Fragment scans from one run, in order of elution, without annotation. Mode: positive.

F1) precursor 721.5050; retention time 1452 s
661.3068 1000
703.6016 935
704.5082 367
636.2684 292
702.5839 290
591.3489 271
633.4033 208
663.4232 197
685.4473 172
686.5481 150

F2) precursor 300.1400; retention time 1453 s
282.1923 1000
283.1460 676
240.0235 548
258.1226 277
254.2749 276
236.1796 191
270.9825 190
109.8794 176
222.1881 156
114.0059 145

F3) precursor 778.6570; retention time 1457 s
743.5623 1000
761.5429 233
742.9295 175
760.7657 167
731.4819 61
762.3519 24
763.3864 24
759.9917 21
646.4935 15
719.3112 13

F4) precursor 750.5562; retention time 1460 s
732.3998 1000
715.4948 658
733.5040 540
692.3672 518
690.5234 498
663.4879 456
665.3680 362
687.3643 200
723.5978 192
704.5812 176

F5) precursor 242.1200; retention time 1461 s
182.0447 1000
223.9976 702
225.1920 606
183.1445 249
169.0993 141
184.2051 137
181.1111 132
109.0206 128
140.1273 127
206.2393 114

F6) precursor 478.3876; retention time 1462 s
460.2674 1000
461.2341 857
419.1516 451
349.2430 309
443.1244 249
405.1624 240
297.2217 222
417.9433 208
391.1994 203
421.1662 178

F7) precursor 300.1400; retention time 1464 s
282.1142 1000
283.1414 696
240.0652 354
205.1520 222
97.0504 191
242.1977 176
106.0289 150
212.1167 140
167.1088 118
245.0070 97

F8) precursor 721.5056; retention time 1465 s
123.0413 1000
371.1628 819
357.1442 603
385.1788 568
181.0844 516
195.0985 503
249.1097 482
255.1179 451
108.8594 421
196.8599 419

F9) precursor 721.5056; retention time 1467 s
703.4493 1000
661.3648 940
702.5216 412
704.4854 390
591.2585 315
636.2236 273
675.4333 270
685.4575 255
663.3882 239
647.3760 229

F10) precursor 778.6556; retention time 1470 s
743.5456 1000
761.4907 273
760.4936 115
742.6763 76
731.4545 58
762.4503 33
763.8679 16
693.2202 11

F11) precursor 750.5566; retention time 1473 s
732.5663 1000
715.5713 693
690.5372 601
692.4014 529
733.4897 503
687.3713 500
665.1790 379
731.7885 287
663.1218 287
689.7263 208

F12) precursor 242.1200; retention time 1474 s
224.2515 1000
182.0669 898
200.1199 413
225.2473 379
183.1202 263
184.2150 222
98.1148 142
214.2198 128
223.1212 121
206.2643 112

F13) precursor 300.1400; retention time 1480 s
283.2564 1000
240.0093 400
241.0033 222
199.8270 153
180.2272 141
226.1893 119
272.0824 118
98.0843 116
211.9288 106
176.2012 104

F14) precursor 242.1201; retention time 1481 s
181.9805 1000
224.1821 788
225.0875 379
223.2095 299
200.0125 175
196.1927 166
207.1792 131
214.1094 127
183.1162 120
169.0921 119

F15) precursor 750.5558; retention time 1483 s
732.5523 1000
715.5764 604
733.5617 602
690.5831 540
665.3707 402
692.5242 393
663.4936 392
704.1851 337
687.5447 291
691.5931 229

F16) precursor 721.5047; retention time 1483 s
371.1619 1000
661.4295 637
197.0792 627
123.0408 540
469.2008 534
255.1199 524
211.0950 505
549.3141 500
137.0572 472
181.0845 424

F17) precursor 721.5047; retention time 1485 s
721.5121 1000
703.5938 400
661.4915 258
702.6567 159
704.6813 146
595.4213 138
591.3350 95
636.1456 85
633.4443 82
594.5078 75

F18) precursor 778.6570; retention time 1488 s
743.5038 1000
761.5175 244
760.5558 112
731.4739 61
762.4210 24
744.1456 20
763.4484 17
718.4399 11

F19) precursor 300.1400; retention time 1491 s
282.0802 1000
283.0835 793
257.9930 178
232.0197 173
224.8687 154
292.0804 114
156.0606 109
181.0107 108
206.0236 103
83.0719 80

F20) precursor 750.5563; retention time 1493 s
669.4719 1000
612.2298 529
497.2207 522
467.8419 502
96.0979 502
581.3123 495
163.8372 495
735.2300 487
183.8913 465
288.7705 462

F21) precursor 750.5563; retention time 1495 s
750.5597 1000
732.6774 334
733.5862 165
715.5635 152
692.3569 118
690.4506 115
665.3290 89
731.6309 88
691.2575 74
714.7463 69

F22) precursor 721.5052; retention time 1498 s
703.6097 1000
661.4528 958
704.6394 734
636.2786 583
663.4653 575
595.3891 453
702.6226 321
647.3306 295
591.4543 293
531.4289 272

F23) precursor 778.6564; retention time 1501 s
743.5200 1000
761.5611 219
760.7659 106
731.6570 68
742.2129 24
762.6642 20
760.0113 19
763.5487 12
731.0181 11

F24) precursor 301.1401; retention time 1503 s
283.2431 1000
240.1139 815
245.0797 369
159.0525 263
252.0064 248
284.1366 233
227.1599 226
171.0780 214
209.2332 203
240.8924 183

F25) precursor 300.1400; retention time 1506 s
283.2449 1000
282.2495 440
240.2722 250
123.1162 111
132.1398 97
183.0881 93
241.0881 85
245.2027 81
200.1285 68
223.1112 60

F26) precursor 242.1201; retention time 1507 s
182.0347 1000
224.1178 827
225.2435 334
169.1023 265
200.1728 243
123.1313 183
183.0049 106
98.1178 88
140.0323 87
184.0281 81

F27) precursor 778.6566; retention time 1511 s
237.0423 1000
221.0476 710
239.0577 634
253.0376 404
271.0495 263
181.0821 198
227.0184 192
193.0181 191
209.0130 186
767.1757 185

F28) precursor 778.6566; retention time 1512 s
743.5440 1000
761.5108 234
760.5712 108
731.4861 62
762.4872 30
763.5406 10

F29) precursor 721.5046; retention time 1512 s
469.1953 1000
595.3353 516
123.0418 479
308.2921 478
181.0843 444
371.1607 435
397.2763 408
549.3088 405
605.3746 368
372.1682 359

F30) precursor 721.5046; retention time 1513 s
721.5054 1000
703.5839 541
661.4470 365
702.6390 350
595.3875 298
704.5970 253
397.2850 239
636.4206 163
633.4049 87
591.3964 84

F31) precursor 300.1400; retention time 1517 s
282.1458 1000
283.0744 673
240.1234 493
245.0946 406
258.1758 299
281.2187 214
190.0939 179
215.0170 167
97.0718 150
129.9463 136

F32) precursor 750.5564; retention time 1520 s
149.8831 1000
167.1706 911
399.7476 903

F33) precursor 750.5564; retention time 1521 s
732.5965 1000
715.5750 798
733.7525 545
665.3365 388
663.5190 326
690.5695 291
689.7026 237
714.4515 219
687.4492 199
672.7462 198

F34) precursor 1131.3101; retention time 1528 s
354.9667 1000
429.0253 796
356.0281 741
429.9769 653
430.9938 652
356.9644 628
1113.8639 553
1112.7592 418
432.0216 368
280.9840 344

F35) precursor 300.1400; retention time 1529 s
282.2708 1000
283.1613 922
245.0754 253
114.0374 208
222.7419 146
244.1127 139
101.0393 123
277.1284 112
123.0222 112
241.1940 67

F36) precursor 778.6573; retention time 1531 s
237.0423 1000
221.0478 721
239.0577 551
253.0376 396
209.0117 180
255.0525 176
227.0196 165
271.0449 132
225.0043 130
478.3228 120

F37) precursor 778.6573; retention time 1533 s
743.5474 1000
761.5901 236
760.6348 101
731.5607 59
762.7616 16
742.1091 11

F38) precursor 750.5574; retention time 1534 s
368.2309 1000
95.0845 931
181.0852 925
630.6862 919
731.6549 910
517.2212 910
709.8618 848
390.2568 840
644.2527 811
211.1245 794

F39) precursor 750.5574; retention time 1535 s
750.5485 1000
715.5407 260
732.5751 253
733.6017 191
663.4180 171
690.4200 134
665.2319 130
731.9039 91
714.4060 86
741.3831 77

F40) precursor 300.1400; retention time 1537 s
283.1336 1000
282.2620 464
245.1570 269
167.9680 199
240.0556 184
208.1991 148
114.1511 135
124.0526 127
178.9274 114
97.9931 101

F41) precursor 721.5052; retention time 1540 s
595.2891 1000
703.6092 477
661.4008 256
704.5237 209
636.2606 127
702.7477 124
647.5137 114
663.3417 87
591.3793 86
397.2903 79

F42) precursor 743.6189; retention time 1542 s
237.0427 1000
221.0479 736
239.0583 586
253.0378 518
209.0117 338
193.0165 231
271.0479 195
225.0064 194
255.0529 181
227.0221 163

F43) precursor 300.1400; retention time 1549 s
283.1347 1000
257.8942 921
282.1565 903
241.2000 697
242.2837 440
153.0987 421
140.9548 383
222.1666 355
212.1844 263
280.8243 203

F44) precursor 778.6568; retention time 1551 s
237.0428 1000
221.0475 910
253.0378 805
239.0575 722
271.0487 397
255.0547 284
193.0162 174
243.0174 167
225.0055 160
97.9107 154

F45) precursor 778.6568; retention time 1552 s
743.5565 1000
761.6163 216
760.7669 123
731.5820 56
762.8708 21

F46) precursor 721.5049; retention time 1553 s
595.3362 1000
469.1961 877
343.0552 350
605.3790 60
371.1630 60
123.0419 56
181.0836 54
197.0781 54
375.1541 46
255.1204 45

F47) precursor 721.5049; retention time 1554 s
595.2936 1000
661.3483 135
703.6035 132
469.1622 104
596.2790 102
704.6386 76
702.7469 61
663.2960 29
636.4064 28
662.4622 23

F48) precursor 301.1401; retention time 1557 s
240.1780 1000
283.1144 607
245.2174 348
267.2588 194
108.9757 185
259.2582 168
242.1564 164
227.2242 163
284.1737 156
269.2341 153

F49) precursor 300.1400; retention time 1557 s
240.0475 1000
282.0261 923
283.2441 702
272.1504 619
258.2758 332
268.0854 287
114.0412 265
154.1339 238
254.2990 207
245.1576 199

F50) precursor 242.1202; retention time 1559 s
181.9789 1000
224.0800 662
225.1244 424
200.1125 238
184.1210 195
196.0591 167
183.0659 131
207.1363 113
169.0648 109
206.2443 97

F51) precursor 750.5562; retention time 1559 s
327.2122 1000
625.8538 985
530.5046 950
301.3091 930
251.2864 903
199.8654 859
317.7606 841
563.2497 832
463.5211 799
168.0789 738

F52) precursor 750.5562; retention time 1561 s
732.4890 1000
715.5483 793
733.4764 528
690.8167 329
690.0066 241
687.6790 211
665.1471 205
507.4500 188
663.4410 180
691.9551 167

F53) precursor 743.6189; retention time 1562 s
237.0427 1000
221.0479 725
239.0582 661
253.0377 428
209.0116 365
255.0540 198
271.0484 198
225.0065 186
193.0168 174
227.0223 160

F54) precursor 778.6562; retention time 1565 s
237.0425 1000
221.0479 986
239.0581 549
253.0369 491
209.0123 303
271.0484 246
225.0059 176
227.0226 168
507.4382 140
255.0512 139

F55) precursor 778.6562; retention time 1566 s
743.5142 1000
761.5626 181
760.7919 110
731.5264 70
760.0504 21
762.5519 17
646.4821 11

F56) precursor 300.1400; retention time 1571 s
282.2458 1000
283.1836 620
240.2472 522
214.9440 219
114.0492 218
143.0259 189
223.1771 175
172.0166 174
212.0545 166
237.2542 147

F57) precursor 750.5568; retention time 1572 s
500.1544 1000
538.3798 986
616.6086 887
378.3562 861
356.3127 850

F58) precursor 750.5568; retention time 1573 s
732.6630 1000
715.6116 750
731.9804 398
733.5577 392
690.4228 356
714.7050 265
663.4620 252
692.4606 251
741.1747 205
665.2751 193

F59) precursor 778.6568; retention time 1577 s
743.5333 1000
761.5836 217
760.7896 106
731.5363 61
507.4984 51
762.6891 25
535.4149 19
521.5396 15
742.1204 13

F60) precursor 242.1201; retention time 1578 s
182.1038 1000
224.2268 773
225.1334 351
206.1645 279
183.1305 219
169.0855 191
200.1648 132
196.1337 115
184.2367 109
197.8911 102

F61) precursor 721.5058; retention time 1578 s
595.3351 1000
469.1943 975
343.0547 303
181.0830 153
371.1644 122
123.0417 118
197.0786 104
137.0572 96
255.1201 81
223.0932 80

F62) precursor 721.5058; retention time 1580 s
595.2603 1000
721.5165 848
703.6107 329
661.4151 197
702.5728 121
704.5647 103
469.1469 99
591.3803 94
663.4650 84
636.3345 77

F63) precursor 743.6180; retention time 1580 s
237.0426 1000
221.0478 799
239.0582 662
253.0376 513
209.0115 324
193.0165 205
255.0529 199
225.0061 195
271.0479 194
227.0217 171

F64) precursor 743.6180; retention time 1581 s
725.5319 1000
473.2508 928
491.2057 451
461.1642 402
489.2230 374
713.4117 302
507.2105 227
479.2173 216
731.4474 185
724.8591 182

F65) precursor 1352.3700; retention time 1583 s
429.1158 1000
355.0036 863
503.0554 553
430.0794 429
431.1016 396
340.9982 343
356.0138 339
1334.0981 311
505.1389 281
281.0666 231

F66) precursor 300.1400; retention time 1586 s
282.2778 1000
283.1903 909
240.1813 256
245.2127 213
226.1411 173
237.0779 165
270.2226 161
84.0393 155
186.1024 139
266.1260 119

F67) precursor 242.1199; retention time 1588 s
182.0763 1000
224.1530 994
225.1716 505
183.1153 290
199.9724 258
181.0865 184
197.1203 176
169.1297 138
206.2280 137
196.1898 132

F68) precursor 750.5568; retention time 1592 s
732.7454 1000
690.4844 453
733.6096 450
732.0733 377
715.5057 353
692.4241 317
663.4325 312
714.5927 229
665.3724 201
662.3757 187

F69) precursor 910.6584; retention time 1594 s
892.9216 1000
850.7791 504
863.4814 500
847.5354 465
891.9792 362
881.7486 270
817.6373 261
893.7985 248
868.5646 236

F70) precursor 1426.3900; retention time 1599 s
355.0405 1000
429.0372 935
1407.9915 921
1409.0664 650
429.9874 553
340.8887 517
503.0991 492
431.0139 482
355.9362 377
504.0797 281

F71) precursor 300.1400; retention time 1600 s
283.2436 1000
240.0805 613
114.0345 410
198.1694 369
265.2375 361
100.0083 217
245.1815 206
127.1029 153
99.1295 153
222.2166 151

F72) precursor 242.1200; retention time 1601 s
182.1575 1000
224.0177 866
225.1110 400
199.9740 328
195.9754 211
214.0995 146
183.2287 142
184.1184 121
168.1480 119
197.1070 107

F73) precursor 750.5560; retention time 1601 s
466.8630 1000
123.0413 854
322.3829 809
507.6131 728
153.9960 721
469.8194 698
282.1449 691
266.7126 679
599.7582 676
222.7530 672

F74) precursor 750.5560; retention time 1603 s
750.5561 1000
732.6365 449
733.6052 213
690.5447 175
692.3724 156
715.5308 129
687.5684 123
663.5356 104
731.7177 100
691.4392 83

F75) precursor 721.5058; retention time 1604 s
595.3381 1000
469.1955 636
195.0977 417
181.0830 355
343.0551 345
371.1596 268
357.1468 261
123.0415 250
197.0786 242
549.3080 220

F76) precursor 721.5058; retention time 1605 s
595.3396 1000
703.6276 703
661.5379 461
704.5677 379
636.3893 226
702.7273 216
591.3756 192
660.8487 162
469.2725 129
643.7025 124

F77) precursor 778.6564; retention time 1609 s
237.0424 1000
221.0479 696
239.0587 642
253.0373 498
209.0112 149
225.0060 146
271.0493 133
227.0217 99
243.0152 89
255.0502 83

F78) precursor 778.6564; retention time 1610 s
743.5939 1000
761.5637 222
742.9665 133
760.7946 132
731.5121 70
763.0858 24
760.0126 16
762.2174 15
646.5129 11

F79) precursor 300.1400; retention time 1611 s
282.2330 1000
240.2992 908
283.2283 814
172.0610 429
123.1479 397
114.1007 342
188.1879 325
137.1671 300
264.7914 295
212.1088 258

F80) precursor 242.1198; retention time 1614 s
182.0645 1000
224.2330 861
169.1247 275
182.9832 242
195.8683 205
200.0618 195
225.2659 181
184.1249 125
98.0663 106
125.0455 98

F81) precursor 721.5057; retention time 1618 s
595.3392 1000
469.1954 733
181.0837 436
372.1703 311
343.0565 304
123.0408 284
197.0788 281
371.1650 279
605.3717 268
137.0570 267

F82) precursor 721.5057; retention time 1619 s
703.6207 1000
595.2696 859
661.5021 522
704.4185 413
591.2532 286
663.5237 278
702.6923 266
686.6508 263
685.7264 199
633.3961 194

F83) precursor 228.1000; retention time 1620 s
210.1603 1000
211.1750 860
193.1230 474
168.1022 465
170.1215 328
182.1662 254
192.1193 207
109.0455 162
175.0784 148
187.1051 138

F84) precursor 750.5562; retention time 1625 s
732.3981 1000
690.6508 416
715.6462 351
733.4671 339
663.4302 315
692.4465 159
714.7504 117
723.2795 108
691.4395 102
662.4985 93

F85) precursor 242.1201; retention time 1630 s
224.1170 1000
182.0197 902
225.1156 374
200.0881 323
183.0724 227
169.0471 203
206.0771 174
155.9910 125
143.0673 119
142.1355 99

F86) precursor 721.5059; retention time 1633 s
469.1963 1000
595.3336 810
197.0782 569
343.0552 487
371.1636 435
661.4293 401
181.0828 368
255.1200 345
549.3216 341
605.3885 321

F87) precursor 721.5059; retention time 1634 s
703.6060 1000
661.4648 937
595.3722 710
704.6467 352
591.4683 308
702.6830 243
686.5494 220
647.4584 204
663.5851 171
605.2368 159

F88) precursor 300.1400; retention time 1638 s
283.1557 1000
258.1211 361
282.1669 291
245.1241 274
140.1702 218
139.1336 208
211.0688 164
266.1813 160
243.1934 155
212.0704 138

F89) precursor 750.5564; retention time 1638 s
486.2226 1000
394.4588 975
127.8654 941
114.8952 901
453.6552 895
502.0645 846
176.1928 842
181.8841 838
176.0724 836
276.2682 801

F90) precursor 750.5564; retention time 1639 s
732.7302 1000
733.5835 479
690.3330 355
714.3869 350
692.3492 295
731.8745 277
715.6523 251
663.5784 200
676.2794 185
691.2940 175

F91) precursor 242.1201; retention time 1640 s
182.1489 1000
224.1212 661
200.1135 389
225.1528 384
183.0549 362
140.1855 180
169.1301 120
123.1132 99
199.1819 93
154.1482 87

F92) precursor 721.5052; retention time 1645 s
595.3392 1000
469.1980 728
123.0414 649
371.1650 465
181.0827 356
605.3727 347
211.0948 336
357.1446 331
661.4445 325
137.0576 301

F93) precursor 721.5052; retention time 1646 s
703.6534 1000
595.3605 980
661.5273 736
704.5846 553
702.7371 540
591.4210 313
643.6330 272
663.2933 256
647.4459 245
685.6428 233

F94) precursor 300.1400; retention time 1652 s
282.1999 1000
283.2428 378
83.0214 134
240.0809 117
152.1187 108
243.2861 93
245.1556 90
226.1325 83
169.0551 82
212.1973 79

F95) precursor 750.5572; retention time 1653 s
732.7598 1000
658.7208 137
606.8251 133
185.9196 133
364.3958 125
110.8532 123
277.9370 122
91.9327 119
336.1953 119
216.7711 118

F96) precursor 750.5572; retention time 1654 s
732.7134 1000
733.6066 127
715.6320 104
731.9128 92
663.5784 59
691.7590 56
690.5691 55
665.2450 49
674.5764 40
714.8185 39

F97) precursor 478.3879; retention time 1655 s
460.2654 1000
461.2682 824
419.2144 319
343.2007 299
405.3667 293
418.3213 266
443.3317 261
349.2361 257
420.2126 200
347.2283 173

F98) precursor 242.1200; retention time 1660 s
182.0184 1000
224.2071 968
225.1445 430
169.1307 330
200.0858 301
198.9981 180
206.1985 157
183.0283 151
156.1587 139
141.9889 117

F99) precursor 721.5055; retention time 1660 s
595.3347 1000
469.1946 929
123.0417 700
371.1628 500
137.0575 452
357.1435 410
343.0538 386
195.0994 371
211.0942 370
605.3649 354

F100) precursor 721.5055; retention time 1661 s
595.2965 1000
703.5424 740
661.6373 715
704.5564 535
702.5942 246
663.3408 244
591.2996 236
694.5500 206
636.3985 194
686.7698 178

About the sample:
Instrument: LTQ Velos ETD
Sample: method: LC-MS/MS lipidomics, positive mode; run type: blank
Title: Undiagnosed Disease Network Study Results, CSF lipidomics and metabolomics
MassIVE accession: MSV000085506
